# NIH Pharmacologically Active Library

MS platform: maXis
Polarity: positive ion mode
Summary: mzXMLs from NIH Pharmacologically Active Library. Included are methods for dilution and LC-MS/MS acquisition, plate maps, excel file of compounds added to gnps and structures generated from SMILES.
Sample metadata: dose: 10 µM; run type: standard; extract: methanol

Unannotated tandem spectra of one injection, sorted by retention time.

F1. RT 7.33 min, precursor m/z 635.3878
[
171.0728, 177
177.0869, 212
187.0821, 193
189.0939, 250
205.0850, 273
251.0912, 507
269.0937, 267
295.1899, 241
313.2092, 267
320.1346, 190
403.2067, 238
461.2730, 193
463.2287, 999
464.2250, 308
492.3416, 299
515.3417, 199
538.6385, 180
572.3900, 190
574.3850, 276
575.3538, 360
632.4102, 514
633.4163, 247
]

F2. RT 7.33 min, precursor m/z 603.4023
[
107.0857, 205
216.1006, 209
223.1452, 469
246.1426, 399
247.1329, 318
269.1367, 240
269.1559, 232
274.1435, 221
279.2045, 693
280.2026, 205
290.1728, 209
292.1631, 302
325.2011, 387
334.1406, 325
362.1855, 263
491.8250, 201
493.2465, 260
521.3966, 492
543.3688, 631
544.3702, 290
600.3463, 294
603.3973, 999
]

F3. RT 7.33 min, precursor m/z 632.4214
[
146.0385, 282
188.1442, 287
205.0853, 999
269.1096, 510
348.1374, 473
375.2411, 319
387.1646, 367
403.2066, 298
460.2711, 399
463.2308, 462
464.2248, 313
520.2868, 510
523.2408, 308
571.3674, 303
572.3810, 946
575.3591, 590
576.3572, 404
593.4686, 335
600.7122, 298
630.4050, 521
630.4387, 531
632.4186, 590
]

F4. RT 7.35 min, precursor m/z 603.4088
[
128.0585, 320
130.1639, 394
175.1552, 374
223.1406, 802
224.1484, 401
230.1504, 476
235.0420, 326
245.1226, 347
252.2028, 333
259.1467, 333
269.1463, 605
361.2252, 353
387.1509, 333
409.2690, 455
469.3046, 360
491.2699, 693
521.3778, 544
543.3802, 999
544.3666, 347
544.3978, 428
564.3386, 333
601.4587, 557
]

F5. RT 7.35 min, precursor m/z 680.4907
[
166.0830, 76
307.1150, 90
327.0706, 154
383.1352, 430
409.0413, 79
439.2019, 322
440.1999, 183
446.9794, 85
495.2637, 999
496.2677, 174
497.2584, 134
541.2515, 86
551.3273, 617
552.3312, 349
607.3897, 416
608.3972, 418
609.4033, 89
663.4503, 107
664.4521, 133
677.4427, 95
677.4935, 124
678.4548, 90
]

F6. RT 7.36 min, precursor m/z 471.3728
[
140.9959, 103
147.1216, 129
155.1278, 117
165.0740, 115
167.9890, 110
182.9338, 119
224.0724, 126
233.1571, 115
249.9102, 105
249.9448, 115
250.0603, 767
270.2495, 105
281.1111, 110
305.9813, 105
306.1230, 323
307.1160, 119
360.8092, 115
362.1847, 999
363.1828, 201
418.2478, 164
446.4746, 110
462.4527, 126
]

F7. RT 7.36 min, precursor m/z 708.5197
[
109.0991, 156
139.0811, 159
161.0306, 209
205.2084, 169
265.1468, 193
283.1302, 159
383.1403, 219
412.2396, 196
439.1985, 959
440.2029, 179
495.2634, 999
495.3181, 176
496.2634, 156
496.2754, 199
497.2901, 186
551.3314, 620
552.3237, 272
605.3699, 159
607.3942, 501
609.3799, 242
663.4508, 166
705.4661, 232
]

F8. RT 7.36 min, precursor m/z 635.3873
[
121.0644, 296
187.0838, 278
193.0433, 358
205.0752, 493
228.0974, 278
233.0908, 284
238.1309, 321
246.1020, 278
279.8944, 290
285.1322, 333
291.0855, 271
292.0915, 407
351.2109, 327
451.1802, 296
460.2688, 290
515.3302, 290
575.3542, 666
593.3447, 296
632.3971, 370
632.4282, 413
633.4141, 999
633.4578, 432
]

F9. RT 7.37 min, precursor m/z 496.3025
[
123.1185, 54
131.0899, 60
135.0988, 87
137.9452, 81
155.0834, 74
186.9969, 83
187.9480, 63
193.0850, 57
226.9629, 66
228.1429, 60
229.1902, 63
254.1254, 66
255.1480, 56
285.0898, 61
365.7792, 57
367.7078, 70
373.6933, 66
397.3923, 64
442.2169, 57
449.0695, 64
450.3906, 56
496.2966, 999
]

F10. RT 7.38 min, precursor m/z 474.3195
[
156.0217, 236
157.1050, 207
184.8828, 194
193.1957, 194
247.8915, 164
250.0622, 573
250.1780, 173
260.2407, 185
263.0480, 164
306.1241, 675
331.6667, 164
361.9713, 169
362.1831, 999
365.1856, 198
366.2285, 207
375.2069, 156
421.8729, 198
434.4830, 236
461.5165, 190
471.3616, 211
472.3735, 156
474.3138, 329
]

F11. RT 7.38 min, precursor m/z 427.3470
[
92.0585, 830
95.0519, 815
109.1013, 569
123.0854, 492
140.0783, 600
149.1312, 723
158.0994, 492
164.1600, 769
171.0054, 999
184.1042, 569
184.8828, 461
219.0013, 400
236.1176, 692
311.3069, 461
339.1938, 523
355.2174, 600
363.2333, 584
365.2997, 400
381.1596, 477
409.2874, 584
424.2596, 615
425.3425, 569
]

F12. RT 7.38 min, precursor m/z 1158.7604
[
203.0617, 242
221.1034, 294
226.9539, 268
343.2305, 300
452.3018, 255
469.2448, 307
495.2817, 307
496.2973, 836
500.3012, 294
502.3199, 248
629.8931, 268
664.4718, 268
685.4270, 803
685.4401, 999
686.4370, 594
686.5175, 261
687.4199, 438
716.1641, 268
793.9110, 255
1025.0853, 287
1056.3918, 255
1156.7622, 242
]

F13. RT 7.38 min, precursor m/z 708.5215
[
73.0806, 218
183.1010, 204
189.0875, 209
351.2263, 241
369.1595, 218
382.1978, 209
383.1420, 241
384.1434, 218
437.3919, 318
439.2046, 450
440.2061, 431
495.2614, 999
496.2610, 327
496.2834, 286
529.9995, 241
551.3309, 572
552.3436, 350
587.3636, 223
607.3822, 377
661.4739, 204
664.4706, 359
706.4875, 313
]

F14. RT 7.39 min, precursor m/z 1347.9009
[
179.1049, 34
295.1613, 34
363.8139, 35
393.2333, 36
528.9141, 40
541.4977, 35
562.7708, 37
592.1292, 34
623.1976, 44
641.9940, 39
652.5717, 35
663.4286, 55
675.5117, 36
685.2248, 49
685.3413, 35
685.4349, 999
685.5201, 45
686.1472, 34
686.4373, 480
687.1873, 35
687.4404, 113
822.2208, 38
]

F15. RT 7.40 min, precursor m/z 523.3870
[
121.0931, 237
133.0915, 318
150.1002, 323
161.1269, 497
163.1112, 248
180.1293, 294
191.1321, 260
205.0976, 323
211.0951, 560
218.1246, 231
220.1014, 243
243.8503, 248
264.1168, 318
285.1942, 271
295.1922, 289
390.9832, 254
398.7426, 243
478.3427, 329
479.2616, 381
481.2845, 260
482.3383, 289
523.3802, 999
]

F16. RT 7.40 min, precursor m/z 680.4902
[
166.0885, 110
215.1191, 101
282.9500, 103
307.1010, 138
327.0683, 209
363.1714, 170
367.8760, 92
383.1411, 409
384.1404, 145
439.1996, 539
440.2046, 108
441.2249, 133
484.6796, 115
495.2628, 999
496.2717, 184
514.0887, 94
551.3293, 639
552.3284, 232
607.3900, 384
608.3908, 129
663.4501, 124
678.4639, 97
]

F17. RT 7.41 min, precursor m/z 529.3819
[
140.1679, 718
155.0488, 687
162.0630, 718
163.0730, 999
178.1155, 812
189.0055, 672
193.0524, 796
205.1700, 734
211.0518, 624
226.0734, 734
250.9532, 687
289.1571, 703
297.8277, 624
309.1232, 812
359.1635, 687
483.3640, 765
487.3547, 640
491.3362, 624
520.3169, 656
526.8430, 656
527.4538, 718
527.4918, 640
]

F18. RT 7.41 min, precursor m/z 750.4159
[
99.0813, 120
154.1011, 139
164.9388, 125
233.0742, 122
253.1208, 122
346.7388, 125
359.3936, 150
387.2045, 162
439.2714, 122
517.3159, 167
563.4324, 129
583.2615, 120
685.4233, 125
693.3386, 268
693.3717, 183
709.3797, 999
710.3851, 534
710.9756, 125
711.3779, 317
712.3718, 146
747.5112, 179
748.5101, 141
]

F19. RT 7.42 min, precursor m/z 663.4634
[
161.1333, 95
307.1039, 104
308.1168, 82
327.0783, 284
328.0848, 73
383.1407, 469
384.1419, 123
426.7849, 65
439.1340, 66
439.1994, 759
440.2057, 238
441.2157, 151
442.1923, 63
495.2640, 999
496.2688, 217
497.2824, 108
551.3325, 442
552.3314, 145
607.3887, 125
608.4055, 105
661.4324, 125
661.5039, 76
]

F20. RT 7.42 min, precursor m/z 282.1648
[
107.0521, 188
109.8532, 156
119.0826, 153
120.0534, 420
121.0887, 165
123.0414, 156
129.0653, 181
132.0672, 162
133.1031, 150
135.0782, 156
135.1201, 156
146.0614, 181
147.0822, 165
149.1265, 175
168.9039, 156
172.1135, 159
182.0604, 188
191.1844, 162
211.0952, 153
226.0970, 999
228.0860, 162
238.0977, 150
]

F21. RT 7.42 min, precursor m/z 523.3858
[
109.0973, 554
133.9816, 518
162.9918, 698
164.1143, 494
167.1058, 457
179.1210, 482
181.0548, 698
190.1167, 602
222.1080, 530
227.1941, 518
243.1329, 530
264.1340, 999
279.0999, 482
297.2133, 566
298.3673, 735
302.8463, 494
314.1652, 530
459.3262, 566
481.3162, 494
503.3022, 482
520.3181, 542
521.3073, 518
]

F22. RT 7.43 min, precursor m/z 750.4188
[
155.0811, 105
157.0727, 113
179.1051, 99
220.9498, 101
283.1577, 111
402.2544, 99
471.1555, 139
476.1558, 103
499.9590, 109
655.3334, 117
685.4257, 212
686.4533, 109
693.3522, 222
696.3885, 103
709.2893, 105
709.3792, 999
710.3871, 553
711.3840, 387
712.3856, 192
747.4390, 129
747.4940, 145
748.5145, 125
]

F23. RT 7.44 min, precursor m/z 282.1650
[
89.0079, 300
105.0462, 236
105.0730, 325
107.0530, 236
120.0565, 389
120.0856, 231
130.0780, 266
149.0195, 271
149.0454, 310
161.1093, 271
166.0629, 256
167.0853, 290
174.9055, 251
180.0770, 379
181.0902, 261
184.1085, 256
197.0795, 315
223.1177, 246
226.0975, 999
227.1041, 261
240.0734, 246
282.1657, 261
]

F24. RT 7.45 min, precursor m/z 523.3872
[
179.1823, 253
186.0947, 239
190.1237, 205
192.1378, 219
198.9956, 214
255.1102, 185
274.1775, 190
280.1082, 234
299.2137, 249
304.1778, 175
338.0881, 244
342.2471, 171
389.3322, 214
419.3957, 190
476.3774, 180
481.2668, 414
481.3557, 180
504.3074, 224
508.4861, 210
520.3081, 185
521.4164, 175
523.3797, 999
]

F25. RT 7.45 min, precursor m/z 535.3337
[
109.1014, 429
123.0877, 386
151.0370, 491
157.1351, 429
165.0513, 394
170.1062, 377
179.0065, 386
185.0833, 386
213.0732, 999
267.1232, 815
309.1269, 394
309.2004, 500
362.7483, 394
366.1896, 386
366.2708, 403
402.2399, 403
408.7888, 386
475.3007, 394
481.2545, 482
496.3387, 438
511.3850, 534
533.4421, 421
]

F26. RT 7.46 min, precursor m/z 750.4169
[
193.0825, 87
217.0238, 96
246.2900, 90
251.0919, 125
335.0774, 134
471.1639, 103
489.1781, 89
611.4293, 92
622.2844, 90
670.7773, 101
685.4403, 101
688.5796, 118
693.3455, 357
694.2474, 115
695.3464, 164
709.3758, 715
710.3829, 999
711.3752, 397
712.3840, 207
713.2225, 92
747.4950, 160
748.5246, 183
]

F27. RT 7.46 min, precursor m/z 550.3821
[
85.0570, 298
133.0663, 298
135.0851, 284
136.1165, 324
149.0973, 357
160.0778, 304
161.1346, 357
163.0757, 351
174.0953, 318
174.1289, 417
189.1343, 298
191.1789, 291
220.1104, 351
245.1298, 311
249.1908, 318
276.1547, 748
277.1648, 318
304.1546, 490
322.1644, 999
341.9415, 337
360.2256, 291
375.2035, 291
]

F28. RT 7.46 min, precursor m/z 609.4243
[
123.0789, 239
143.8154, 206
184.8911, 319
199.1192, 197
216.1421, 258
231.1562, 230
233.1212, 244
234.1522, 192
255.2151, 192
266.1465, 202
280.2848, 202
320.2088, 202
362.2822, 197
369.2211, 202
450.5136, 272
523.3724, 192
539.3561, 211
591.3262, 211
606.3987, 197
607.3563, 192
607.4368, 206
609.4165, 999
]

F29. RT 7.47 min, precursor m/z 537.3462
[
123.0801, 774
139.0757, 342
147.0846, 342
149.0661, 361
155.0637, 361
174.1246, 348
177.1235, 342
204.1382, 528
211.1068, 419
213.0751, 902
216.1772, 361
236.1357, 664
267.1182, 406
269.0605, 586
279.1630, 361
287.1200, 374
298.3638, 380
366.1960, 348
389.2144, 354
497.2702, 348
535.3219, 432
537.3445, 999
]

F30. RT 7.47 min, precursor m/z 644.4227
[
173.0573, 438
214.9733, 327
219.0574, 269
237.0148, 315
254.1097, 397
263.0967, 263
296.1060, 327
454.3151, 292
471.3430, 321
472.2648, 386
473.2661, 386
474.2747, 280
513.6558, 304
561.3699, 269
584.3921, 999
587.4172, 269
599.4362, 263
605.4987, 269
640.9209, 298
641.9492, 432
642.3325, 280
644.4153, 981
]

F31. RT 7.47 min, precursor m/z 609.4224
[
124.0745, 572
177.1315, 489
185.0860, 500
206.1250, 468
251.1425, 468
252.1497, 551
252.8866, 551
253.8845, 593
265.8057, 676
278.1264, 447
301.0445, 437
308.1583, 999
311.1632, 447
374.0092, 458
383.1871, 468
419.2692, 458
423.3012, 500
441.2318, 551
489.3047, 489
539.3329, 458
554.4125, 447
607.3898, 562
]

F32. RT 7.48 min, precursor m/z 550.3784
[
121.9510, 436
124.0812, 542
127.0406, 531
149.0973, 500
165.1025, 648
173.1150, 489
204.1411, 500
206.1965, 500
215.1192, 510
238.1222, 478
250.0996, 457
268.1895, 489
320.2515, 552
377.2108, 521
378.2358, 510
423.2930, 446
439.2177, 457
490.3423, 500
511.2904, 999
512.2944, 457
515.2313, 510
548.3363, 457
]

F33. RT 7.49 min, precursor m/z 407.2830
[
97.0572, 479
122.0455, 418
124.0878, 530
145.0712, 398
149.1386, 438
153.9899, 418
167.0003, 398
168.8935, 601
183.0295, 530
185.1157, 449
201.8583, 591
202.9031, 469
216.1567, 560
217.1714, 479
250.1814, 387
254.1859, 438
269.0473, 469
286.2303, 449
288.2426, 489
295.1531, 999
308.2246, 418
313.1606, 387
]

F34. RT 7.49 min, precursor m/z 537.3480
[
110.0598, 310
121.0640, 395
168.0720, 278
177.0562, 491
191.1110, 337
193.0485, 299
195.0603, 422
213.0753, 347
236.1246, 385
249.1088, 294
255.1514, 465
286.1428, 289
286.9952, 278
298.1919, 326
366.2012, 289
425.2119, 395
477.3172, 534
478.3197, 320
517.6509, 326
530.6920, 283
535.3260, 604
537.3422, 999
]

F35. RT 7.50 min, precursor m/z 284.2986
[
98.9605, 253
100.0724, 264
102.0974, 306
129.0653, 276
131.0900, 247
138.1254, 264
143.0717, 241
168.0488, 247
171.1058, 452
172.1004, 247
176.8984, 247
184.1068, 212
185.1198, 300
192.0991, 259
198.1295, 311
200.1877, 270
204.8668, 241
209.1334, 276
210.9044, 235
251.1235, 229
257.1071, 270
284.2970, 999
]

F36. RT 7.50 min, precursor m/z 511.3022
[
106.0771, 347
121.0580, 356
132.1015, 372
135.1151, 398
137.0608, 347
151.1138, 381
170.1062, 364
179.1303, 440
193.0518, 330
194.0460, 339
197.1228, 372
218.9072, 516
225.1169, 356
275.1179, 999
276.1145, 398
292.1669, 372
308.2526, 364
318.1570, 330
357.1710, 330
395.7992, 347
482.3034, 330
509.3345, 432
]

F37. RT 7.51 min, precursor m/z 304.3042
[
132.0820, 162
144.0446, 203
148.1195, 173
155.8677, 151
162.9130, 147
176.1369, 188
195.0148, 181
207.1464, 192
212.2387, 243
223.9955, 170
225.9657, 162
245.1713, 162
245.1917, 199
246.1868, 184
251.8495, 151
273.2028, 181
278.1828, 155
286.1596, 166
286.2162, 918
287.2159, 406
301.9084, 177
302.2490, 999
]

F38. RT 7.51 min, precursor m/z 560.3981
[
107.0839, 162
128.0701, 173
143.9777, 195
149.1361, 213
163.1112, 209
171.1174, 162
199.1341, 180
223.1354, 198
316.1261, 180
318.1144, 184
326.6838, 162
334.1244, 220
335.1266, 180
337.0823, 170
370.2121, 162
377.1875, 202
428.2355, 224
446.2540, 328
515.4390, 213
531.3753, 166
558.3730, 999
560.3909, 415
]

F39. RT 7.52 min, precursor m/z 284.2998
[
97.1041, 359
102.0930, 421
149.0970, 429
157.9867, 390
163.1440, 492
171.1068, 796
172.1054, 632
181.0904, 640
181.1161, 328
183.0928, 344
184.1149, 999
185.1218, 827
186.1432, 445
196.1084, 367
198.1357, 336
210.1305, 336
211.1267, 390
212.1459, 351
216.0043, 344
224.1361, 609
242.2489, 359
270.1810, 398
]

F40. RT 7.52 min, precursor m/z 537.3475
[
149.0595, 355
152.1160, 405
191.1078, 306
193.0521, 411
195.0659, 472
211.0617, 319
213.0767, 460
236.1277, 435
262.1834, 306
276.1248, 313
280.1277, 306
349.1255, 466
363.1678, 355
384.2727, 306
423.2106, 834
477.3066, 662
477.3339, 460
478.3105, 300
478.3377, 411
497.2750, 999
535.3415, 386
537.3397, 821
]

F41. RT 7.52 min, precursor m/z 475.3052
[
122.0937, 75
147.1107, 83
174.1821, 75
175.0117, 150
215.0196, 76
233.0327, 127
251.0461, 999
252.0513, 386
273.2583, 78
280.1611, 102
298.0644, 76
307.1101, 550
308.1114, 309
308.9584, 82
309.1089, 76
346.1605, 83
361.1876, 76
363.1686, 297
364.1726, 117
402.2243, 129
461.3922, 83
473.3388, 150
]

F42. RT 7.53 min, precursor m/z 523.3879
[
162.9458, 459
168.1311, 486
177.9984, 531
186.0916, 360
207.0945, 414
215.0867, 423
228.1156, 531
243.1667, 414
257.2664, 378
300.1985, 378
303.1750, 432
355.0222, 486
355.6675, 414
361.1309, 540
417.2171, 432
453.3773, 396
461.3281, 576
479.2407, 648
481.3590, 387
520.2691, 999
520.5569, 378
521.3795, 405
]

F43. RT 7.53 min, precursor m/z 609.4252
[
136.1116, 656
137.0094, 656
151.1430, 687
216.1857, 874
220.1425, 624
221.0952, 749
223.1262, 609
223.1530, 702
241.1134, 640
243.2195, 609
283.2678, 609
351.3529, 796
370.2461, 640
381.0467, 671
382.1703, 624
382.2949, 640
411.7147, 796
441.2336, 656
529.3853, 640
589.3860, 718
607.1199, 999
607.4177, 624
]

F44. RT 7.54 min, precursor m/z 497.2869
[
119.0862, 302
122.1617, 314
143.0879, 238
146.9080, 296
177.1653, 279
184.8864, 430
193.1648, 250
202.1660, 238
248.2421, 360
275.1892, 250
291.1090, 273
291.1871, 261
318.8380, 250
354.2945, 261
393.2009, 250
395.1766, 261
441.2064, 999
442.2130, 256
456.2502, 261
494.3526, 256
495.2653, 621
495.3600, 517
]

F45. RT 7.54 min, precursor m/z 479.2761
[
109.0990, 357
147.1203, 298
175.0129, 260
184.7985, 292
194.1175, 266
219.0627, 273
251.0477, 824
252.0503, 999
253.0562, 311
266.1976, 292
282.2834, 273
295.8141, 428
307.1152, 649
338.1931, 331
347.1679, 253
364.1738, 590
387.2211, 370
404.2409, 266
417.3303, 298
437.0081, 279
476.7495, 311
477.7712, 357
]

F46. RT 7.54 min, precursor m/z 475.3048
[
65.0952, 41
147.1146, 61
175.0227, 58
233.0414, 40
236.2639, 39
247.7813, 35
251.0464, 999
252.0484, 193
253.0517, 40
289.0948, 84
292.3328, 37
302.7726, 36
307.1063, 384
308.1138, 187
309.1294, 51
324.9010, 38
345.1591, 103
346.1696, 67
363.1703, 228
364.1717, 96
401.2231, 123
461.1308, 36
]

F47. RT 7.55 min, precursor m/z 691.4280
[
97.1039, 223
117.0877, 200
218.1592, 182
232.0732, 177
277.1605, 177
290.2946, 191
322.1874, 195
322.8022, 200
325.1235, 254
363.1642, 313
363.1984, 195
364.2536, 173
389.2588, 386
505.3163, 191
519.2584, 277
543.1976, 195
556.0991, 186
615.4744, 204
687.5043, 182
688.4522, 232
689.5212, 245
691.4188, 999
]

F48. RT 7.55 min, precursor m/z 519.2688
[
114.9633, 85
147.9907, 83
156.1333, 86
235.0479, 92
247.2302, 77
251.0430, 83
251.1384, 112
318.2981, 74
320.2113, 86
333.2010, 85
345.1572, 153
358.2314, 88
365.1886, 74
401.2213, 85
403.2291, 85
434.2166, 79
439.0116, 77
449.7605, 103
479.2656, 999
480.2654, 390
481.2750, 106
517.3699, 103
]

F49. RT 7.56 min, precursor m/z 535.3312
[
107.9669, 123
119.0558, 123
137.0650, 228
141.0880, 120
211.0493, 192
251.0502, 187
253.0472, 118
307.1077, 241
308.1175, 202
315.1775, 125
346.2748, 146
363.1675, 179
423.1887, 174
434.4281, 123
479.2428, 136
479.2784, 202
495.2506, 120
495.2912, 128
497.2760, 999
533.3350, 192
533.8219, 156
535.3282, 310
]

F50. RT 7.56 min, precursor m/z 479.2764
[
92.0545, 209
119.0896, 209
120.0875, 192
146.1059, 175
147.0650, 213
147.1229, 231
168.0587, 188
231.7643, 222
245.1881, 175
251.0490, 999
252.0514, 423
253.0454, 226
265.1630, 179
273.1101, 201
282.0596, 209
307.1119, 303
308.1103, 175
309.1108, 316
364.1752, 286
373.6813, 192
429.4112, 184
434.1299, 179
]

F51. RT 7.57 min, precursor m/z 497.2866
[
98.9762, 188
106.9169, 184
165.0919, 247
173.1198, 209
211.0022, 196
219.9121, 196
239.1825, 205
246.1489, 196
259.0891, 184
262.7992, 201
264.2596, 213
289.0619, 226
340.9037, 184
357.2343, 213
385.1462, 301
387.1196, 184
403.7093, 188
441.2195, 999
442.1994, 343
494.2203, 209
494.8532, 192
495.4113, 192
]

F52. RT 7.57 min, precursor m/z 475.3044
[
48.0610, 35
73.0176, 35
132.9949, 36
134.9969, 37
147.1398, 36
164.9589, 35
172.2202, 39
181.7996, 43
251.0473, 999
251.0961, 47
252.0493, 191
289.0946, 50
307.1091, 468
308.1097, 76
309.1227, 52
345.1582, 42
362.6944, 36
363.1697, 285
364.1698, 81
365.1966, 37
401.2261, 101
457.2819, 56
]

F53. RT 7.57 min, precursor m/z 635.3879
[
133.0982, 169
159.0802, 130
161.0971, 178
187.0776, 224
189.0941, 149
205.0869, 592
206.0877, 133
211.0976, 393
233.0791, 277
251.0907, 999
252.0933, 244
269.1034, 220
270.1069, 167
325.1652, 165
459.2681, 149
463.2365, 199
464.2179, 148
573.3864, 142
575.3491, 245
576.3542, 283
632.4167, 251
633.4246, 124
]

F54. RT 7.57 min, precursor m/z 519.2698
[
95.0847, 195
158.0993, 154
161.1342, 150
162.1286, 169
200.9710, 169
235.9798, 158
247.2086, 180
252.8712, 150
320.1974, 192
332.1377, 225
338.2264, 169
339.2446, 158
356.7867, 195
360.0082, 161
363.1736, 161
383.7476, 158
404.0212, 165
418.4211, 169
479.2696, 999
480.2747, 364
480.5425, 154
517.3688, 218
]

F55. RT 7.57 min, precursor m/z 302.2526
[
91.0506, 155
100.0742, 126
115.9664, 146
116.0521, 117
144.0445, 135
160.1706, 117
184.1081, 155
189.1065, 129
197.0990, 160
212.2340, 258
222.9608, 155
233.1085, 132
241.1627, 206
245.1787, 129
258.1353, 203
271.1959, 135
272.1859, 132
272.2141, 209
272.2480, 192
277.1479, 135
286.2163, 999
287.2202, 361
]

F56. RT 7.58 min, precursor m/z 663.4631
[
132.9054, 210
195.9912, 214
295.8178, 227
327.0743, 210
328.0804, 206
357.1440, 248
383.1349, 466
421.2309, 222
439.2019, 332
448.2427, 231
495.2011, 222
495.2634, 999
496.2714, 445
497.2713, 231
498.2961, 243
551.2666, 218
551.3246, 583
552.3223, 269
601.3929, 248
607.3815, 210
660.4284, 390
661.4492, 428
]

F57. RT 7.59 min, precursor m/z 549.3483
[
133.0677, 200
133.0984, 143
139.0748, 288
151.0767, 321
152.0784, 253
161.0605, 253
165.1612, 139
167.0717, 261
179.0703, 521
185.0797, 788
186.0892, 155
187.0732, 212
197.0801, 233
207.0635, 225
225.0752, 999
233.1255, 139
377.1858, 145
437.2101, 409
439.2306, 431
440.2284, 153
490.3175, 139
493.2699, 141
]

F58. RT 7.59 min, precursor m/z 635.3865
[
131.0876, 139
177.0908, 169
187.0752, 356
193.0879, 217
205.0870, 664
207.1377, 139
211.0983, 411
233.0798, 325
249.1215, 136
251.0927, 999
269.1010, 217
270.1047, 169
293.1756, 131
326.1577, 124
382.2330, 124
403.2097, 141
463.2220, 150
515.3345, 164
575.3566, 322
576.3598, 183
632.4372, 172
633.4083, 183
]

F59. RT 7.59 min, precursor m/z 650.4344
[
154.1225, 259
165.0614, 292
176.1473, 249
183.0662, 289
186.9208, 209
238.1433, 289
260.1092, 193
284.1524, 933
348.1374, 193
350.2520, 199
396.2789, 587
418.2561, 332
434.2834, 252
478.2724, 202
520.2612, 279
568.4148, 309
569.4036, 236
588.4036, 252
590.4040, 999
591.4142, 644
647.4416, 249
650.4326, 275
]

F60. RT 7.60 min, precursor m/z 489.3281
[
167.0697, 180
177.0866, 197
178.1659, 206
187.1358, 201
193.1653, 193
200.1454, 210
211.7896, 185
223.1026, 180
231.0864, 197
245.1884, 185
251.0408, 243
254.9733, 189
296.2223, 189
342.0112, 185
345.2246, 214
361.1615, 332
363.1796, 264
377.1962, 999
387.2142, 235
445.3322, 206
486.3459, 206
487.4025, 558
]

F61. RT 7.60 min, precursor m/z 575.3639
[
117.0902, 126
129.0629, 124
133.0111, 94
163.8771, 102
168.0332, 107
179.1103, 96
187.0763, 102
234.0762, 100
251.0943, 107
299.7300, 102
310.1142, 100
314.8392, 96
349.1891, 133
353.1258, 100
403.2061, 96
461.2812, 164
463.2195, 161
515.3404, 105
572.2155, 98
573.4326, 999
573.5030, 111
575.3591, 242
]

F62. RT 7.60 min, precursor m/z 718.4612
[
158.9691, 422
237.1096, 570
259.1024, 415
271.1505, 500
277.1061, 464
288.1580, 999
295.1075, 556
298.1437, 535
316.1495, 591
332.1519, 373
334.1620, 760
344.2195, 408
439.7929, 408
472.2289, 584
495.2571, 380
519.2476, 457
606.3115, 450
607.3759, 373
658.4349, 640
659.4190, 619
660.4306, 394
716.4403, 535
]

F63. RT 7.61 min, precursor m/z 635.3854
[
131.0840, 261
145.0650, 159
159.0809, 354
161.0988, 196
177.0893, 285
187.0729, 213
188.0758, 216
191.0717, 199
205.0863, 582
215.0699, 302
233.0799, 618
251.0910, 999
252.0938, 157
269.1028, 397
403.2004, 194
463.2260, 223
516.3322, 204
523.2437, 167
573.3918, 165
575.3482, 241
632.4168, 415
633.4307, 162
]
